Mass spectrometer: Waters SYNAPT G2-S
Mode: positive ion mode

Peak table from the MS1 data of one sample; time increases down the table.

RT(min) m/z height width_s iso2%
6.10 242.157 6.2e2 18 -
6.10 129.066 6.2e2 4 -
6.10 327.011 6.0e2 4 -
6.10 331.077 4.2e2 5 -
6.10 134.081 3.8e2 4 -
6.12 275.159 8.3e2 4 -
6.12 203.139 6.4e2 5 -
6.12 348.992 6.0e2 5 -
6.12 169.133 5.6e2 7 -
6.12 212.103 4.4e2 4 -
6.12 315.103 4.2e2 4 -
6.14 372.236 9.9e2 7 -
6.14 265.129 5.0e2 6 -
6.14 209.128 4.8e2 11 -
6.14 112.087 4.6e2 5 -
6.14 359.122 3.7e2 9 -
6.15 285.155 1.0e3 7 -
6.15 241.271 3.9e2 12 -
6.15 272.114 3.3e2 14 -
6.17 255.144 8.9e2 7 -
6.17 383.093 7.0e2 5 -
6.17 399.067 4.2e2 5 -
6.19 230.113 1.2e3 7 -
6.19 189.087 1.0e3 6 -
6.19 381.172 5.2e2 5 -
6.19 282.144 4.4e2 9 -
6.19 762.214 4.3e2 13 -
6.19 138.055 3.8e2 12 -
6.19 186.112 3.5e2 10 -
6.22 144.102 1.6e3 7 -
6.22 351.067 9.3e2 9 -
6.22 290.122 9.0e2 9 -
6.22 308.160 6.6e2 5 -
6.22 256.117 5.5e2 9 -
6.22 402.410 4.8e2 6 -
6.22 266.147 4.7e2 6 -
6.22 397.145 4.2e2 6 -
6.22 306.117 4.1e2 5 -
6.22 174.088 4.1e2 8 -
6.22 164.092 3.8e2 8 -
6.22 181.008 3.7e2 4 -
6.22 487.156 3.5e2 16 -
6.22 659.229 3.5e2 12 -
6.22 136.062 3.5e2 5 -
6.22 321.087 3.4e2 7 -
6.22 156.066 3.4e2 6 -
6.23 189.123 1.5e3 5 -
6.23 239.138 1.5e3 6 -
6.23 134.097 1.3e3 4 -
6.23 158.117 1.2e3 6 -
6.23 415.195 8.8e2 6 -
6.23 388.232 8.5e2 3 -
6.23 381.018 8.2e2 3 -
6.23 292.164 7.9e2 5 -
6.23 239.164 7.6e2 5 -
6.23 335.094 7.0e2 9 -
6.23 315.084 6.9e2 6 -
6.23 576.330 6.1e2 5 -
6.23 253.117 6.0e2 6 -
6.23 186.073 5.2e2 11 -
6.23 226.107 5.0e2 6 -
6.23 197.127 5.0e2 3 -
6.23 118.087 4.7e2 6 -
6.23 124.087 4.1e2 26 -
6.23 247.091 3.6e2 7 -
6.23 277.119 3.5e2 4 -
6.23 143.118 3.4e2 6 -
6.23 799.239 3.3e2 14 -
6.25 834.236 1.7e3 36 -
6.25 197.103 1.6e3 4 -
6.25 156.076 1.2e3 4 -
6.25 126.055 9.0e2 9 -
6.25 145.049 6.4e2 4 -
6.25 251.113 6.2e2 4 -
6.25 375.097 6.2e2 13 -
6.25 401.120 5.5e2 17 -
6.25 217.155 5.1e2 4 -
6.25 236.149 4.2e2 9 -
6.25 225.110 4.1e2 6 -
6.25 180.052 3.5e2 7 -
6.25 268.164 3.5e2 6 -
6.27 323.072 1.1e3 3 -
6.27 281.149 7.3e2 3 -
6.27 311.160 3.8e2 4 -
6.27 224.127 3.3e2 3 -
6.28 307.098 1.2e3 4 -
6.28 342.054 6.7e2 4 -
6.28 761.209 5.3e2 4 -
6.28 326.086 3.6e2 3 -
6.30 125.021 6.2e2 4 -
6.32 184.094 7.8e2 7 -
6.32 154.134 6.1e2 8 -
6.32 162.405 4.3e2 5 -
6.34 459.473 1.3e3 98 -
6.34 114.066 7.5e2 5 -
6.35 170.032 1.2e3 6 -
6.35 136.049 8.8e2 5 -
6.35 192.014 5.0e2 5 -
6.35 133.072 4.7e2 4 -
6.35 176.040 4.4e2 4 -
6.37 174.124 9.0e2 5 -
6.37 100.076 8.6e2 5 -
6.37 118.086 5.8e2 8 -
6.37 263.147 5.7e2 5 -
6.37 231.145 4.2e2 9 -
6.39 264.159 1.1e3 5 -
6.39 226.106 8.0e2 10 -
6.39 152.070 6.7e2 5 -
6.39 827.460 4.9e2 4 -
6.39 237.123 4.8e2 5 -
6.39 132.101 3.4e2 6 -
6.40 284.330 1.6e3 132 -
6.40 267.133 1.1e3 4 -
6.40 313.120 9.8e2 4 -
6.40 686.205 9.5e2 12 -
6.40 310.175 8.5e2 5 -
6.40 230.248 6.3e2 8 -
6.40 198.124 3.3e2 16 -
6.42 673.423 9.0e2 4 -
6.42 835.238 8.4e2 12 -
6.42 315.082 6.1e2 8 -
6.42 565.308 6.1e2 4 -
6.42 573.191 4.4e2 6 -
6.42 659.226 4.2e2 11 -
6.42 144.065 3.3e2 6 -
6.44 266.149 1.5e3 4 -
6.44 281.098 9.8e2 4 -
6.44 299.109 9.4e2 6 -
6.44 401.119 6.4e2 9 -
6.44 168.051 5.6e2 6 -
6.44 423.197 5.5e2 12 -
6.44 242.157 5.4e2 9 -
6.44 143.082 5.3e2 7 -
6.44 213.123 5.1e2 6 -
6.44 439.172 5.0e2 10 -
6.44 385.145 4.6e2 6 -
6.44 186.074 3.8e2 6 -
6.44 296.161 3.8e2 9 -
6.44 551.631 3.7e2 19 -
6.44 269.147 3.6e2 4 -
6.46 230.157 1.6e3 8 -
6.46 227.088 9.2e2 4 -
6.46 375.097 7.4e2 7 -
6.46 267.153 5.0e2 6 -
6.46 217.154 4.6e2 8 -
6.46 188.166 4.0e2 7 -
6.46 294.182 3.6e2 7 -
6.46 365.126 3.4e2 5 -
6.46 745.269 3.2e2 6 -
6.48 358.220 7.7e2 5 -
6.48 265.154 7.5e2 6 -
6.48 174.135 3.6e2 6 -
6.50 156.065 5.4e2 5 -
6.52 180.101 9.9e2 9 -
6.52 283.139 8.7e2 4 -
6.52 243.144 5.0e2 7 -
6.52 128.071 4.0e2 11 -
6.52 247.137 3.7e2 4 -
6.52 181.097 3.6e2 4 -
6.54 297.687 5.4e2 4 -
6.54 447.093 5.1e2 5 -
6.54 340.185 3.5e2 5 -
6.55 126.055 1.5e3 12 -
6.55 279.133 1.4e3 6 -
6.55 164.070 1.1e3 6 -
6.55 251.139 9.9e2 9 -
6.55 211.143 7.2e2 6 -
6.55 297.756 4.3e2 6 -
6.55 156.017 4.1e2 5 -
6.55 341.107 3.9e2 5 -
6.55 159.077 3.8e2 5 -
6.57 167.070 1.2e3 4 -
6.57 144.113 6.5e2 5 -
6.57 297.695 3.6e2 9 -
6.57 687.188 3.3e2 20 -
6.60 298.186 9.3e2 8 -
6.60 331.096 3.9e2 4 -
6.60 414.103 3.3e2 6 -
6.62 111.055 9.5e2 6 -
6.62 245.112 3.4e2 5 -
6.64 592.295 1.5e3 5 -
6.64 196.097 5.5e2 5 -
6.64 281.149 4.4e2 4 -
6.64 238.142 3.8e2 3 -
6.66 353.063 5.9e2 3 -
6.66 831.300 3.4e2 5 -
6.66 143.034 3.3e2 10 -
6.67 141.066 1.4e3 4 -
6.67 360.200 1.2e3 4 -
6.67 230.112 6.8e2 3 -
6.67 332.132 6.2e2 4 -
6.69 273.180 1.2e3 6 -
6.69 145.049 9.8e2 4 -
6.69 150.054 9.4e2 7 -
6.69 168.065 9.4e2 6 -
6.69 163.060 9.3e2 6 -
6.69 836.241 5.6e2 5 -
6.69 260.124 4.8e2 6 -
6.69 175.107 4.3e2 9 -
6.71 367.148 1.7e3 5 -
6.71 286.175 1.4e3 7 -
6.71 127.039 1.4e3 6 -
6.71 687.199 9.2e2 28 -
6.71 216.122 8.2e2 5 -
6.71 237.123 4.6e2 7 -
6.71 134.080 3.7e2 7 -
6.71 186.074 3.5e2 8 -
6.72 130.097 1.5e3 8 -
6.72 142.086 1.1e3 5 -
6.72 298.092 1.1e3 5 -
6.72 295.163 6.5e2 7 -
6.72 255.144 6.4e2 4 -
6.72 270.063 5.5e2 5 -
6.72 612.180 5.2e2 36 -
6.72 208.097 4.6e2 6 -
6.75 212.091 1.0e3 6 -
6.75 375.097 7.4e2 8 -
6.75 194.117 6.7e2 7 -
6.75 401.119 4.8e2 11 -
6.75 281.111 3.4e2 7 -
6.77 610.182 1.1e3 37 -
6.77 247.165 9.5e2 7 -
6.77 321.094 8.5e2 5 -
6.77 285.333 5.2e2 25 -
6.79 481.227 1.5e3 4 -
6.79 289.174 1.1e3 6 -
6.79 162.055 8.7e2 4 -
6.79 835.233 8.6e2 17 -
6.79 323.158 8.0e2 5 -
6.79 258.098 7.1e2 5 -
6.79 355.069 4.0e2 25 -
6.79 402.096 3.5e2 9 -
6.79 801.248 3.3e2 16 -
6.80 251.138 1.5e3 4 -
6.80 176.091 1.0e3 4 -
6.80 112.076 4.9e2 4 -
6.80 178.950 4.4e2 6 -
6.80 195.077 4.2e2 5 -
6.80 296.161 3.9e2 3 -
6.82 257.160 1.1e3 15 -
6.82 257.002 9.0e2 7 -
6.82 258.095 6.7e2 10 -
6.82 475.042 6.5e2 5 -
6.82 281.149 6.3e2 4 -
6.82 241.028 5.9e2 7 -
6.82 182.081 5.1e2 5 -
6.82 130.086 4.8e2 7 -
6.82 293.148 4.0e2 4 -
6.82 138.055 3.9e2 20 -
6.84 305.160 1.6e3 5 -
6.84 491.014 7.6e2 4 -
6.84 118.087 6.8e2 7 -
6.84 164.092 5.4e2 6 -
6.84 240.232 4.8e2 7 -
6.84 238.992 4.1e2 6 -
6.84 156.066 3.6e2 10 -
6.84 140.070 3.4e2 7 -
6.86 213.123 8.0e2 6 -
6.86 388.392 7.0e2 13 -
6.86 236.148 6.4e2 11 -
6.86 272.976 5.4e2 5 -
6.86 136.061 5.0e2 12 -
6.86 215.139 3.6e2 5 -
6.87 341.170 1.6e3 4 -
6.87 283.128 1.3e3 5 -
6.87 230.113 7.4e2 4 -
6.87 227.112 5.7e2 9 -
6.87 799.247 4.5e2 24 -
6.87 182.091 3.9e2 6 -
6.89 291.104 1.3e3 4 -
6.89 365.104 1.1e3 6 -
6.89 115.086 1.1e3 5 -
6.89 100.076 1.1e3 7 -
6.89 224.128 1.0e3 6 -
6.89 196.097 8.8e2 5 -
6.89 342.189 7.2e2 6 -
6.89 112.087 5.7e2 5 -
6.89 143.081 4.0e2 8 -
6.89 125.071 3.2e2 13 -
6.91 175.119 1.3e3 4 -
6.91 158.092 1.3e3 5 -
6.91 116.071 9.3e2 6 -
6.91 113.071 9.0e2 4 -
6.91 247.165 8.9e2 4 -
6.91 199.118 7.1e2 4 -
6.92 291.145 1.2e3 5 -
6.92 166.086 9.4e2 6 -
6.92 276.154 8.9e2 5 -
6.92 835.238 7.2e2 10 -
6.92 280.164 5.8e2 5 -
6.92 175.107 4.6e2 10 -
6.92 262.122 4.3e2 10 -
6.92 274.091 3.5e2 4 -
6.94 388.393 7.0e2 12 -
6.94 480.279 3.4e2 5 -
6.94 328.176 3.3e2 8 -
6.96 362.368 1.3e3 273 -
6.96 149.026 9.6e2 8 -
6.96 182.081 7.6e2 4 -
6.96 230.247 5.3e2 26 -
6.96 166.053 5.0e2 6 -
6.96 611.177 4.9e2 9 -
6.96 213.134 4.5e2 4 -
6.96 258.278 3.9e2 23 -
6.96 188.034 3.5e2 7 -
6.98 171.065 1.6e3 5 -
6.98 547.103 1.4e3 5 -
6.98 347.096 1.2e3 6 -
6.98 531.130 1.1e3 5 -
6.98 289.174 6.6e2 6 -
6.98 333.117 5.8e2 7 -
6.98 189.123 5.2e2 6 -
6.98 762.207 3.7e2 9 -
6.99 224.091 4.1e2 7 -
7.02 816.442 9.7e2 5 -
7.02 299.109 6.5e2 8 -
7.02 498.136 5.4e2 8 -
7.02 281.111 5.4e2 6 -
7.02 446.134 4.2e2 12 -
7.02 235.107 3.9e2 5 -
7.02 688.195 3.9e2 31 -
7.04 210.111 8.3e2 6 -
7.04 315.082 6.8e2 11 -
7.04 338.169 6.1e2 7 -
7.04 169.060 4.1e2 8 -
7.04 573.192 3.8e2 18 -
7.06 375.097 7.8e2 14 -
7.06 203.113 7.2e2 4 -
7.06 247.165 6.7e2 8 -
7.06 439.169 4.2e2 18 -
7.06 173.092 4.1e2 28 -
7.07 311.122 5.8e2 4 -
7.07 180.102 5.3e2 6 -
7.07 132.102 4.1e2 8 -
7.07 610.316 3.5e2 13 -
7.07 225.122 3.2e2 8 -
7.09 130.050 1.4e3 6 -
7.09 188.128 4.5e2 5 -
7.09 242.084 3.8e2 6 -
7.09 185.031 3.4e2 5 -
7.11 422.100 1.5e3 4 -
7.11 491.098 1.4e3 4 -
7.11 379.120 1.0e3 5 -
7.11 189.033 9.8e2 4 -
7.11 302.181 8.1e2 5 -
7.11 130.086 5.3e2 7 -
7.11 476.128 4.8e2 8 -
7.11 836.232 4.8e2 45 -
7.11 537.089 3.4e2 3 -
7.12 187.107 7.1e2 6 -
7.12 315.087 4.5e2 9 -
7.12 128.107 4.4e2 4 -
7.12 275.104 3.7e2 17 -
7.14 407.183 1.2e3 4 -
7.14 332.206 8.6e2 6 -
7.16 829.436 1.1e3 4 -
7.18 128.071 5.2e2 5 -
7.18 138.021 5.1e2 6 -
7.19 581.260 1.1e3 3 -
7.19 191.102 5.2e2 6 -
7.19 381.080 4.4e2 6 -
7.21 296.159 1.7e3 7 -
7.21 210.075 9.9e2 4 -
7.21 311.159 7.0e2 7 -
7.21 587.331 4.7e2 7 -
7.21 611.360 3.5e2 7 -
7.23 126.103 1.1e3 6 -
7.23 109.076 1.0e3 8 -
7.23 247.128 5.9e2 6 -
7.23 201.123 5.5e2 4 -
7.23 153.067 3.2e2 11 -
7.24 279.133 1.6e3 5 -
7.24 171.149 4.6e2 9 -
7.26 175.144 7.8e2 6 -
7.26 199.144 4.7e2 6 -
7.29 280.091 1.5e3 6 -
7.29 226.107 1.3e3 12 -
7.29 475.135 4.8e2 8 -
7.29 508.266 4.8e2 5 -
7.29 221.017 3.5e2 5 -
7.32 741.895 6.6e2 4 -
7.32 118.086 4.9e2 11 -
7.34 362.215 1.0e3 6 -
7.34 356.170 7.9e2 4 -
7.34 299.108 6.2e2 9 -
7.34 345.174 5.6e2 4 -
7.34 236.148 5.2e2 11 -
7.34 182.080 3.9e2 10 -
7.36 172.097 1.7e3 4 -
7.36 147.113 1.4e3 4 -
7.36 330.190 1.3e3 5 -
7.36 126.092 1.1e3 4 -
7.36 153.102 1.0e3 4 -
7.36 213.123 5.4e2 7 -
7.36 738.375 5.3e2 5 -
7.36 211.104 4.2e2 4 -
7.36 198.111 4.0e2 11 -
7.36 724.339 3.8e2 7 -
7.36 402.097 3.8e2 7 -
7.36 184.096 3.6e2 7 -
